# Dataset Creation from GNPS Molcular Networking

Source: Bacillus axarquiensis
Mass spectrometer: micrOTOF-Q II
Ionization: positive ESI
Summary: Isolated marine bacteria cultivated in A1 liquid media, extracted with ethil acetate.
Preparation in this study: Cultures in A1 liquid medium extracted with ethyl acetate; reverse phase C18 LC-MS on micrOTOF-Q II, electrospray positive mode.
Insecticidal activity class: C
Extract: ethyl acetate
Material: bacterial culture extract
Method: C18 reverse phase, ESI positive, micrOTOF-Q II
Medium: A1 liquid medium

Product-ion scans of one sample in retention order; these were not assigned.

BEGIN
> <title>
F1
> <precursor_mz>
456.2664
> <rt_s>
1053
#Mass	RelativeIntensity
421.234	999
383.291	845
297.216	685
274.097	659
401.295	588
454.287	330
96.081	284
109.098	284
439.126	267
293.128	264
105.068	260
393.230	208
279.202	206
101.015	201
384.291	201
294.126	191
95.083	181
119.085	179
107.081	164
274.223	162
439.272	162
148.036	154
END

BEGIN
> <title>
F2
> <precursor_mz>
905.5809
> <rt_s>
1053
#Mass	RelativeIntensity
451.324	999
458.251	668
459.310	662
457.280	656
450.317	585
472.319	520
456.255	508
396.266	461
414.304	443
442.326	438
415.314	420
458.147	408
120.067	349
460.282	337
501.311	331
106.046	290
290.111	290
157.098	284
298.144	284
548.468	284
284.204	278
492.323	272
END

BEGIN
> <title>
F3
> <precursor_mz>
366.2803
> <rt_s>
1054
#Mass	RelativeIntensity
349.257	999
350.254	615
115.077	509
268.119	373
99.077	324
114.118	226
348.234	191
291.175	163
332.179	163
303.190	161
129.065	144
364.243	142
107.060	139
157.126	139
279.232	139
321.072	139
329.213	139
336.110	139
288.121	133
104.039	128
81.062	125
147.060	120
END

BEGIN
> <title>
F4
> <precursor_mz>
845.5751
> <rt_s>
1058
#Mass	RelativeIntensity
436.264	999
396.275	740
397.271	440
434.251	342
374.261	165
437.262	144
415.293	104
472.326	103
398.279	88
450.312	88
473.278	87
414.264	78
474.260	72
520.336	72
462.259	70
364.239	66
456.282	64
368.311	64
334.267	60
400.274	58
382.242	57
435.207	57
END

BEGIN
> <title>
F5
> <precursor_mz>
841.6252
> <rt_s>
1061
#Mass	RelativeIntensity
451.324	999
450.326	870
414.295	803
392.318	416
393.314	380
452.280	367
415.307	362
340.263	293
339.267	243
432.306	202
356.294	167
321.252	162
374.303	156
453.265	153
375.297	128
433.308	123
396.293	112
454.301	111
322.260	80
357.295	77
368.303	73
107.078	70
END

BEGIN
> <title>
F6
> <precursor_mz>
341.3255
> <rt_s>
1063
#Mass	RelativeIntensity
341.324	999
324.294	114
282.280	87
283.282	48
121.064	44
323.219	42
280.258	38
339.268	36
97.072	32
106.094	29
311.186	29
281.300	29
295.224	28
336.103	27
339.157	26
104.060	26
105.068	26
300.318	25
289.206	24
93.064	24
100.075	22
297.016	22
END

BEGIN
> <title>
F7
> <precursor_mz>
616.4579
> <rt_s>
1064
#Mass	RelativeIntensity
581.432	999
582.424	608
415.243	595
309.190	400
316.110	348
335.216	343
599.358	326
295.118	282
290.087	274
496.308	274
500.215	261
287.090	230
308.118	230
272.291	226
582.230	226
419.330	221
614.407	217
360.173	213
614.151	213
299.265	209
450.320	209
478.244	209
END

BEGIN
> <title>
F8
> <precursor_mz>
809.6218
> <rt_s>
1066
#Mass	RelativeIntensity
418.313	999
419.319	490
392.306	377
382.293	350
400.301	211
440.295	206
120.073	178
374.284	165
396.265	152
386.325	149
274.164	146
401.296	135
402.313	135
436.260	117
103.051	116
356.284	111
422.276	111
339.245	108
419.179	108
109.110	97
498.180	95
410.290	90
END

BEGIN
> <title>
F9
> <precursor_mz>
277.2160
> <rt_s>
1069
#Mass	RelativeIntensity
107.042	999
106.069	799
103.051	680
118.066	579
275.101	560
99.069	460
136.063	460
95.088	430
121.037	430
147.029	370
145.081	360
274.288	320
213.137	310
275.182	310
109.046	300
116.055	290
123.976	250
108.966	160
105.055	150
246.774	120
257.888	120
135.083	110
END

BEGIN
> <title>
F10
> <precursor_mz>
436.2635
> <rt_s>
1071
#Mass	RelativeIntensity
436.263	999
374.265	107
418.246	47
317.201	47
335.217	29
375.265	29
434.264	18
392.236	14
416.307	10
419.264	10
107.081	9
387.253	6
353.240	5
426.131	5
434.107	5
120.070	5
376.274	5
END

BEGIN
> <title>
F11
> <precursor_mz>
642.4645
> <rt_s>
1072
#Mass	RelativeIntensity
642.468	999
295.226	456
272.288	311
277.216	181
296.225	166
330.280	90
313.239	86
335.221	79
427.319	75
333.198	66
98.097	39
268.050	37
394.255	35
331.251	34
109.097	33
356.262	33
409.309	31
278.203	29
282.239	29
386.188	28
336.071	24
428.332	24
END

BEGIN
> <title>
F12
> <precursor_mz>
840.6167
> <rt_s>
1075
#Mass	RelativeIntensity
374.289	999
375.293	542
356.277	476
120.065	320
357.277	266
376.297	103
102.052	74
414.286	56
358.287	51
396.267	43
378.263	41
338.272	32
470.264	29
412.243	29
484.350	26
339.263	23
END

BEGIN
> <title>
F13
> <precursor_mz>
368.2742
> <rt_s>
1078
#Mass	RelativeIntensity
334.272	999
333.282	759
350.275	505
352.277	424
107.077	406
277.212	387
105.073	376
120.068	339
366.249	313
275.197	310
349.235	284
295.212	243
109.111	236
318.168	232
95.073	225
332.115	199
115.052	195
135.110	195
294.209	192
335.235	184
111.083	177
122.030	177
END

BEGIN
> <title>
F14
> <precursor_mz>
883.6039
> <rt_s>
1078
#Mass	RelativeIntensity
454.302	999
453.297	561
455.293	506
436.263	324
396.268	171
457.329	149
120.063	140
402.293	132
418.300	112
419.318	111
406.189	105
514.268	105
392.273	103
456.280	98
443.365	95
249.232	91
105.062	83
206.006	83
416.250	77
477.846	77
397.265	74
809.438	74
END

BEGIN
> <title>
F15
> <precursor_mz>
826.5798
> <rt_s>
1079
#Mass	RelativeIntensity
396.268	999
397.273	645
120.062	152
414.294	142
416.279	139
454.269	135
398.270	132
457.238	104
360.267	102
295.230	100
400.258	89
522.871	88
392.240	84
418.286	75
469.278	72
485.363	72
426.314	69
379.295	65
415.309	65
456.229	62
386.297	61
390.175	57
END

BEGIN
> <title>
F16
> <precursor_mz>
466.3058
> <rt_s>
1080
#Mass	RelativeIntensity
466.311	999
353.244	880
428.309	793
371.256	723
413.269	639
431.274	404
429.318	385
323.264	382
372.252	366
414.290	355
432.288	350
335.233	347
464.273	270
430.318	265
354.247	255
412.278	189
91.049	147
117.060	144
464.129	141
336.246	132
433.279	125
121.063	124
END

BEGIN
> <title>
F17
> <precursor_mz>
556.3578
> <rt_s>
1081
#Mass	RelativeIntensity
502.340	999
503.318	635
554.271	454
538.326	413
520.339	394
130.033	342
540.295	334
280.127	274
337.265	274
355.258	274
120.071	259
541.366	255
409.235	248
309.217	233
119.082	218
419.241	218
141.066	214
362.184	214
500.316	214
379.216	203
95.078	195
295.218	192
END

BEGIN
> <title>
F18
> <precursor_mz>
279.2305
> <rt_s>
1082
#Mass	RelativeIntensity
91.053	999
277.130	954
277.168	925
106.055	716
262.175	716
108.040	641
259.167	641
110.058	626
115.047	626
121.034	612
105.077	567
261.257	537
93.072	373
107.082	373
275.708	328
120.158	239
END

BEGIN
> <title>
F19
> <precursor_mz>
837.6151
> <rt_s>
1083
#Mass	RelativeIntensity
374.288	999
465.339	810
464.334	782
356.278	652
375.291	589
428.313	464
429.318	423
120.064	405
446.325	357
357.277	322
447.327	260
339.267	190
466.326	176
102.051	134
340.269	98
376.299	90
321.251	86
430.317	70
448.327	65
322.260	52
358.280	43
121.070	41
END

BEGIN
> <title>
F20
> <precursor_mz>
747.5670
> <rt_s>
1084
#Mass	RelativeIntensity
356.278	999
374.288	514
120.064	501
357.280	239
375.290	150
102.052	130
338.267	29
358.284	27
END

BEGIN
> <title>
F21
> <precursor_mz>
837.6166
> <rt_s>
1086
#Mass	RelativeIntensity
374.290	999
465.337	765
464.333	700
356.279	561
375.291	543
428.312	496
429.317	412
357.279	383
120.065	362
446.322	282
447.325	244
466.337	195
339.267	181
102.053	167
340.269	118
321.253	81
376.293	81
358.284	70
430.324	67
338.263	49
448.321	48
322.262	48
END

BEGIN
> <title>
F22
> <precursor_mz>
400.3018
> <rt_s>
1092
#Mass	RelativeIntensity
398.337	999
364.246	533
102.064	390
126.036	376
121.098	338
383.257	334
295.223	331
382.311	331
366.268	327
381.326	324
120.067	306
380.275	285
356.124	251
349.279	244
133.110	240
338.299	230
384.278	223
301.226	205
300.268	198
308.155	198
370.228	198
95.084	195
END

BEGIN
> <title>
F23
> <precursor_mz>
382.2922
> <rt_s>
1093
#Mass	RelativeIntensity
380.318	999
98.094	128
365.262	123
275.198	122
366.267	117
106.038	112
349.260	111
281.221	92
364.235	91
351.149	87
120.058	84
95.015	83
263.106	83
330.196	81
337.224	81
379.193	81
102.052	80
111.051	80
353.151	80
277.237	78
108.088	76
118.029	75
END

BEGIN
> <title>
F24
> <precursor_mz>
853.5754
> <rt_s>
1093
#Mass	RelativeIntensity
438.278	999
374.289	985
356.276	507
440.302	329
436.265	280
439.285	232
441.292	203
375.285	186
376.270	170
437.268	164
484.284	124
357.281	119
120.065	116
482.260	105
102.058	83
428.321	82
464.341	71
409.290	70
418.309	58
422.270	57
544.360	55
465.340	54
END

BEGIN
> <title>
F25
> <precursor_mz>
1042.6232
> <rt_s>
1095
#Mass	RelativeIntensity
1042.621	999
464.343	168
428.305	143
580.389	125
671.275	91
564.357	89
531.294	88
416.302	87
452.295	77
282.175	73
429.319	73
579.357	73
106.054	72
566.346	70
650.358	70
341.243	67
400.280	63
474.254	62
645.372	62
399.240	61
387.202	60
504.279	59
END

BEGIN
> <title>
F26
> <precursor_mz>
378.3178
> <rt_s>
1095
#Mass	RelativeIntensity
378.314	999
120.066	40
363.296	29
362.281	20
91.049	18
107.113	17
103.051	17
344.260	16
105.068	15
106.059	15
364.296	14
268.160	14
121.064	14
263.111	13
98.092	12
109.099	12
351.150	12
260.136	11
117.069	10
345.186	10
259.200	10
93.069	10
END

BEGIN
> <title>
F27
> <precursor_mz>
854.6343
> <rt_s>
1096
#Mass	RelativeIntensity
465.332	999
464.331	806
428.317	495
375.296	343
356.273	300
394.262	279
396.274	263
438.287	205
429.329	200
484.288	195
447.328	192
120.060	174
437.276	174
446.315	165
392.262	163
374.277	162
436.255	130
339.279	124
440.303	117
340.277	112
393.263	104
466.324	100
END

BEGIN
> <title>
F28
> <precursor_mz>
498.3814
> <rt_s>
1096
#Mass	RelativeIntensity
409.307	999
427.320	855
445.329	576
410.318	357
428.328	286
159.106	169
309.139	152
115.078	150
394.296	106
447.342	103
455.147	101
463.341	85
418.285	81
415.221	80
358.142	79
275.194	76
106.047	73
131.080	73
378.157	72
446.359	71
415.105	70
278.212	67
END

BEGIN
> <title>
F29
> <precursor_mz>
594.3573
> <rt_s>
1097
#Mass	RelativeIntensity
458.321	999
459.312	485
323.250	419
592.297	355
369.225	344
540.315	271
324.265	240
387.241	237
321.267	228
462.262	219
414.279	211
305.267	205
432.328	202
272.295	185
558.339	182
351.174	176
93.064	173
320.276	173
382.156	173
108.048	167
282.140	167
111.076	165
END

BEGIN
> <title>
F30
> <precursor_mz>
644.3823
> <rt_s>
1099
#Mass	RelativeIntensity
303.253	999
285.239	931
304.253	285
335.212	201
333.198	161
272.284	120
286.260	100
642.407	90
336.228	67
626.445	61
287.134	60
429.329	57
307.212	54
498.269	52
109.098	52
373.197	50
311.188	48
642.272	48
139.144	46
338.241	45
607.443	43
300.221	42
END

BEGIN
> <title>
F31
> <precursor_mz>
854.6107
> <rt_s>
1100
#Mass	RelativeIntensity
465.336	999
464.331	749
394.265	589
428.318	404
339.261	322
429.319	260
396.277	222
436.267	209
430.295	183
486.299	160
397.277	148
466.242	142
804.539	140
392.251	133
414.287	133
413.249	121
466.316	119
438.247	117
327.231	111
268.036	109
562.314	109
489.157	103
END

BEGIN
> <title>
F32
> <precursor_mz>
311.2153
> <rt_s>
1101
#Mass	RelativeIntensity
266.137	999
275.198	987
295.068	468
105.065	443
276.204	396
91.051	367
293.214	312
268.264	298
107.086	273
267.132	268
111.046	258
309.204	185
120.046	177
140.045	170
159.101	162
298.043	160
97.026	157
121.110	157
237.111	150
294.211	140
264.167	138
147.130	133
END

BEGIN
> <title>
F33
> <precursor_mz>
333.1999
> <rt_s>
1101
#Mass	RelativeIntensity
333.200	999
279.233	116
299.223	32
95.082	24
290.157	20
317.214	18
302.130	17
261.065	15
297.247	14
324.114	13
173.122	11
261.193	11
292.074	11
313.265	10
105.060	10
113.011	10
129.063	10
296.169	10
91.047	10
292.182	9
300.142	9
119.081	9
END

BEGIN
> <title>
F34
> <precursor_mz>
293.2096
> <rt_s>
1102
#Mass	RelativeIntensity
277.207	999
111.037	528
275.190	520
277.117	471
125.090	462
275.109	438
119.083	413
95.079	371
92.062	355
291.183	339
106.064	330
107.114	289
276.266	281
273.140	165
274.976	165
277.761	165
84.924	149
291.343	74
278.195	58
105.062	50
END

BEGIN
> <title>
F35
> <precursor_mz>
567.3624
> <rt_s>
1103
#Mass	RelativeIntensity
414.295	999
415.302	358
514.343	113
551.326	57
321.251	53
95.079	51
339.262	47
416.319	43
107.094	41
147.120	40
432.298	40
109.093	39
105.076	37
565.301	35
396.308	33
512.311	32
530.344	31
422.099	29
101.059	28
277.854	28
283.156	27
533.332	27
END

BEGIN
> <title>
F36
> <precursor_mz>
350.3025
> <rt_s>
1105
#Mass	RelativeIntensity
332.281	999
350.298	526
333.298	517
334.299	517
279.222	414
277.218	341
119.048	317
147.111	317
167.050	307
301.203	302
271.196	297
287.134	268
135.091	263
111.046	253
320.122	249
133.082	244
105.034	239
332.403	234
95.086	224
281.243	224
98.973	214
107.044	214
END

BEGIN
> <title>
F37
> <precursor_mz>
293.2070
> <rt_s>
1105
#Mass	RelativeIntensity
105.070	999
91.048	719
275.210	551
277.217	537
107.082	325
259.201	246
117.065	221
150.170	207
291.068	202
130.100	192
165.124	192
278.196	192
103.055	182
135.116	172
280.036	172
123.076	157
279.081	157
128.058	148
291.214	128
154.926	98
276.187	98
276.768	98
END

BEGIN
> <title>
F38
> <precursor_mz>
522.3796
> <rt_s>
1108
#Mass	RelativeIntensity
468.344	999
469.352	244
379.297	240
520.184	204
288.080	201
486.344	123
107.080	113
270.074	111
452.306	109
380.306	106
470.321	103
344.079	71
506.318	71
369.294	67
119.090	67
488.274	65
371.254	62
453.331	61
455.304	60
388.235	56
505.354	51
451.269	49
END

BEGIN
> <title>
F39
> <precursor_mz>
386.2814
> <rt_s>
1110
#Mass	RelativeIntensity
368.278	999
370.330	427
120.068	394
369.272	320
102.050	273
350.268	244
107.083	179
384.249	130
95.082	126
105.071	110
322.267	99
109.089	89
351.267	69
110.055	55
277.216	54
121.073	52
257.096	48
93.065	47
96.083	44
111.081	42
261.178	40
352.301	40
END

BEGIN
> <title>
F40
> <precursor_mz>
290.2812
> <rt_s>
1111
#Mass	RelativeIntensity
290.277	999
91.048	391
105.071	337
288.280	228
107.077	151
106.034	118
99.073	99
92.050	97
132.010	86
133.139	86
109.025	81
275.118	81
273.174	66
167.098	61
288.088	61
274.229	52
251.110	45
187.215	32
274.737	27
288.759	25
281.687	18
END

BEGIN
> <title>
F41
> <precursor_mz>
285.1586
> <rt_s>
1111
#Mass	RelativeIntensity
266.206	999
95.082	875
134.083	847
133.092	719
149.105	684
285.162	684
109.101	529
107.100	412
105.068	385
123.131	315
183.168	264
91.053	245
121.098	210
97.087	190
167.116	187
94.066	183
119.088	183
141.093	183
176.150	175
269.232	167
96.084	163
137.101	144
END

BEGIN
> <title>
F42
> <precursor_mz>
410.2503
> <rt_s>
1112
#Mass	RelativeIntensity
392.234	999
408.269	951
355.257	688
356.265	688
291.198	616
290.214	380
373.270	377
293.191	320
393.246	314
294.176	296
123.061	257
272.150	230
263.230	224
357.255	221
312.176	209
268.159	170
275.182	170
381.121	168
269.105	165
98.028	159
144.066	159
120.055	155
END

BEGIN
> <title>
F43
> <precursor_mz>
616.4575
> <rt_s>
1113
#Mass	RelativeIntensity
316.316	999
306.198	299
317.321	238
581.416	237
335.225	225
119.079	144
582.306	143
601.334	136
130.042	124
567.339	123
415.235	121
376.199	119
318.112	118
307.206	111
336.219	109
314.298	104
426.183	104
599.408	104
580.361	102
614.343	102
324.156	99
368.310	99
END

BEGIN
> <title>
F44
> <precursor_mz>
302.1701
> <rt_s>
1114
#Mass	RelativeIntensity
256.171	999
105.068	689
302.169	666
91.050	598
270.077	598
95.077	583
98.105	492
109.008	424
121.102	416
107.097	386
300.313	348
99.077	303
255.074	303
117.059	295
115.068	288
257.164	288
111.110	280
119.121	280
123.109	280
285.160	280
283.156	272
124.045	257
END

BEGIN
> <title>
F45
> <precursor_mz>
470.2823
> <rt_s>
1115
#Mass	RelativeIntensity
435.245	999
415.317	857
274.103	783
311.229	760
109.099	468
283.235	419
436.244	362
416.319	352
266.210	335
397.312	335
95.089	217
312.244	190
379.293	184
98.021	175
468.285	164
313.228	153
124.035	149
338.219	148
417.334	146
294.223	132
407.246	120
453.252	119
END

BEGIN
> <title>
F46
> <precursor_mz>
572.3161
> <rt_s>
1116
#Mass	RelativeIntensity
572.318	999
272.290	166
454.290	71
416.300	57
417.315	44
455.276	44
316.121	32
363.160	31
297.173	30
314.184	29
557.363	28
555.276	26
348.307	25
534.355	25
507.333	22
570.310	22
274.302	22
421.167	22
116.080	22
252.258	22
553.396	22
537.363	21
END

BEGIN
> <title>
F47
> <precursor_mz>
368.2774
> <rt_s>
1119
#Mass	RelativeIntensity
332.296	999
350.299	456
320.293	199
322.151	195
352.271	176
333.304	165
120.069	142
102.052	127
335.226	116
95.081	96
255.073	93
277.221	87
109.096	79
105.067	77
107.082	76
351.288	75
302.282	65
122.094	63
104.043	62
317.235	58
121.086	56
261.238	56
END

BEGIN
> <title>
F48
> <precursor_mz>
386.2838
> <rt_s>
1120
#Mass	RelativeIntensity
120.063	999
368.277	997
369.276	313
102.051	312
386.289	246
370.305	218
367.257	181
350.269	180
322.278	127
95.083	119
352.310	103
109.092	96
91.051	91
121.082	88
105.070	68
335.235	61
103.059	49
293.181	47
351.254	43
336.244	43
107.078	42
96.083	40
END

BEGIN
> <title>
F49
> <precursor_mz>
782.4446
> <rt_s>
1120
#Mass	RelativeIntensity
520.274	999
295.161	266
521.271	259
136.075	177
438.288	135
115.085	131
363.183	97
296.183	96
748.384	86
368.284	82
272.300	74
503.245	72
323.253	72
364.203	67
332.269	65
394.246	63
423.230	61
278.126	59
333.212	58
380.286	56
522.281	54
140.115	53
END

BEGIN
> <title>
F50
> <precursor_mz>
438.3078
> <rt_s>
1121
#Mass	RelativeIntensity
367.262	999
403.282	581
335.237	577
385.274	509
353.245	335
368.265	244
317.223	176
371.255	171
285.185	167
404.286	162
386.275	123
336.240	112
376.288	84
354.249	82
105.068	60
318.223	56
369.263	47
107.085	47
133.098	44
303.232	40
119.081	39
372.256	38
END

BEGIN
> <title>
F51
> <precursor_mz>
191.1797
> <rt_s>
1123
#Mass	RelativeIntensity
105.066	999
119.043	864
91.052	631
95.099	383
121.095	308
93.062	278
176.109	165
118.060	113
END

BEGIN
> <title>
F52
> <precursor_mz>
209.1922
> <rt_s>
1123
#Mass	RelativeIntensity
95.080	999
115.050	960
91.055	701
117.051	682
140.050	605
93.068	557
96.045	557
107.090	509
94.058	480
131.044	471
110.099	423
135.112	423
90.985	336
116.059	327
156.992	106
104.000	77
END

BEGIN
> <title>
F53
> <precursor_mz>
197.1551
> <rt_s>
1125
#Mass	RelativeIntensity
95.079	999
123.141	391
98.056	366
125.038	366
127.109	366
124.106	258
END

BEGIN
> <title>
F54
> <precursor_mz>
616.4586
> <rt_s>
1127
#Mass	RelativeIntensity
616.458	999
599.424	793
291.218	405
600.431	379
117.088	288
349.264	265
299.250	206
579.349	188
130.044	164
309.227	150
118.088	147
407.295	111
300.258	100
613.414	93
483.353	90
292.222	85
339.273	83
426.305	83
115.072	82
350.271	66
578.352	66
568.222	62
END

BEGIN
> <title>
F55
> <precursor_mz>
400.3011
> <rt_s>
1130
#Mass	RelativeIntensity
398.339	999
120.061	615
106.048	382
382.287	243
354.173	240
366.268	198
288.125	188
98.092	186
119.087	183
95.079	159
380.262	159
337.255	151
383.233	149
273.190	146
91.050	139
369.282	136
332.120	131
92.048	121
290.231	121
365.195	117
368.143	117
102.044	114
END

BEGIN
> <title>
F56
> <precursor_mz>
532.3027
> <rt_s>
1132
#Mass	RelativeIntensity
532.309	999
126.035	214
514.302	129
530.346	78
99.021	60
515.301	58
289.174	57
91.056	34
97.009	29
496.272	28
378.256	24
105.062	24
354.252	24
118.080	21
350.145	20
353.236	19
516.290	19
308.145	19
351.149	19
349.108	18
405.263	18
127.040	18
END

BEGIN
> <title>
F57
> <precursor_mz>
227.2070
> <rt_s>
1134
#Mass	RelativeIntensity
97.061	999
107.083	906
109.096	688
121.104	513
111.118	380
136.119	344
91.050	330
95.089	317
107.012	169
115.105	142
135.115	131
98.010	117
113.088	106
94.062	101
105.060	101
122.101	101
125.119	101
115.058	82
150.132	82
110.099	60
93.063	46
96.076	44
END

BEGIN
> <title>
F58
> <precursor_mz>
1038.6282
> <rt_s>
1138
#Mass	RelativeIntensity
1038.627	999
470.271	109
354.232	102
341.237	91
371.253	87
442.289	74
300.194	73
541.314	70
369.245	65
284.203	61
649.340	59
399.271	57
452.278	57
501.318	57
446.284	57
426.296	55
372.254	53
355.257	49
542.307	49
389.266	49
357.191	47
615.283	47
END

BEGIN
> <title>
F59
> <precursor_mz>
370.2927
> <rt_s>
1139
#Mass	RelativeIntensity
354.265	999
332.287	388
268.253	372
102.049	370
333.301	370
350.294	248
271.230	182
308.250	160
351.297	160
109.091	148
120.060	138
326.251	135
368.220	129
320.289	122
355.294	121
336.255	108
353.225	101
295.232	97
321.295	93
352.307	89
302.294	86
334.288	85
END

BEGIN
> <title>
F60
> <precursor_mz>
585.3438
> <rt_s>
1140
#Mass	RelativeIntensity
522.311	999
297.216	755
340.147	471
523.312	450
585.337	323
298.219	293
289.139	259
568.333	203
567.330	160
269.220	126
539.345	109
368.136	105
403.175	98
524.322	98
540.342	93
371.239	85
570.369	81
569.325	68
107.083	64
272.121	64
120.066	64
552.310	60
END

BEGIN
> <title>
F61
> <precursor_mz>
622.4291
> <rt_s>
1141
#Mass	RelativeIntensity
425.337	999
379.325	307
426.342	266
95.084	180
414.310	180
309.215	174
109.098	153
316.096	149
620.471	145
130.046	143
309.774	133
138.094	125
458.310	123
122.102	121
423.392	117
335.228	115
338.093	115
505.365	109
119.083	107
121.111	107
284.185	107
356.146	107
END

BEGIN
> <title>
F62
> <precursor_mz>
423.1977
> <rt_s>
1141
#Mass	RelativeIntensity
280.142	999
308.134	338
281.152	158
355.279	102
373.308	91
353.283	84
109.102	56
167.058	44
406.293	44
354.271	41
309.142	35
121.090	34
421.266	33
321.152	31
335.279	31
282.144	29
372.323	28
305.114	24
147.138	24
408.310	23
262.130	23
159.889	22
END

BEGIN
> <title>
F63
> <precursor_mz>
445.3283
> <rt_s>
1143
#Mass	RelativeIntensity
427.314	999
391.292	826
443.285	639
429.176	597
347.296	589
411.286	554
303.169	496
426.297	467
409.269	460
107.083	446
279.226	446
330.137	446
428.307	417
97.057	410
308.126	381
298.178	367
407.318	367
147.097	359
296.118	359
105.073	352
312.170	352
363.079	352
END
